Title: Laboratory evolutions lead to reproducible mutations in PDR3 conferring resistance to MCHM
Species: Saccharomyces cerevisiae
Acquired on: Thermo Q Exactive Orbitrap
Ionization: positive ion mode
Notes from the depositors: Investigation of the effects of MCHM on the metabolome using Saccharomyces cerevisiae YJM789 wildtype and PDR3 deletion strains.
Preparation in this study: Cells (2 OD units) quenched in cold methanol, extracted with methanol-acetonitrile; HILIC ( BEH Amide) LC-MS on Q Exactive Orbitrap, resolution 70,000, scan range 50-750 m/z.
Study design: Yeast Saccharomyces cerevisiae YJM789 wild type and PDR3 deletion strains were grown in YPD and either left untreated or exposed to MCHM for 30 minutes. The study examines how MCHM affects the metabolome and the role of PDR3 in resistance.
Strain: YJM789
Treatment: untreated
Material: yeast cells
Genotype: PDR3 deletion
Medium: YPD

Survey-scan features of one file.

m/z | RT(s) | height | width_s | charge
103.063 | 111 | 1.2e5 | 6 | -
612.336 | 111 | 2.0e6 | 3 | 1
229.143 | 111 | 1.3e6 | 4 | -
179.049 | 111 | 9.5e5 | 3 | -
263.106 | 111 | 9.1e5 | 3 | -
348.177 | 111 | 8.1e5 | 10 | -
529.299 | 111 | 8.0e5 | 5 | -
634.318 | 111 | 6.5e5 | 3 | -
587.286 | 111 | 6.1e5 | 4 | -
352.055 | 111 | 6.0e5 | 3 | -
346.047 | 111 | 5.9e5 | 3 | -
624.336 | 111 | 5.7e5 | 3 | -
373.208 | 111 | 5.0e5 | 4 | -
458.261 | 111 | 4.6e5 | 5 | -
115.051 | 111 | 3.7e5 | 4 | -
557.293 | 111 | 3.1e5 | 3 | -
171.186 | 111 | 2.6e5 | 10 | -
228.991 | 111 | 1.8e5 | 6 | -
75.101 | 111 | 1.1e5 | 9 | -
269.113 | 112 | 1.5e6 | 2 | -
231.098 | 112 | 9.4e5 | 4 | -
297.109 | 112 | 9.0e5 | 3 | -
130.087 | 112 | 7.1e5 | 6 | -
280.139 | 112 | 6.2e5 | 6 | -
120.081 | 112 | 5.9e5 | 17 | -
70.066 | 112 | 5.6e5 | 14 | -
357.213 | 112 | 3.6e5 | 5 | -
428.250 | 112 | 3.4e5 | 4 | -
121.065 | 112 | 3.0e5 | 16 | -
103.070 | 112 | 2.5e5 | 55 | -
141.114 | 112 | 2.3e5 | 18 | -
255.065 | 112 | 1.7e5 | 4 | -
184.986 | 112 | 1.4e5 | 5 | -
315.203 | 113 | 2.0e6 | 3 | -
201.087 | 113 | 9.7e5 | 3 | -
555.314 | 113 | 9.4e5 | 4 | -
251.070 | 113 | 7.5e5 | 4 | -
302.135 | 113 | 7.4e5 | 5 | -
320.182 | 113 | 7.3e5 | 5 | -
336.311 | 113 | 6.4e5 | 38 | 1
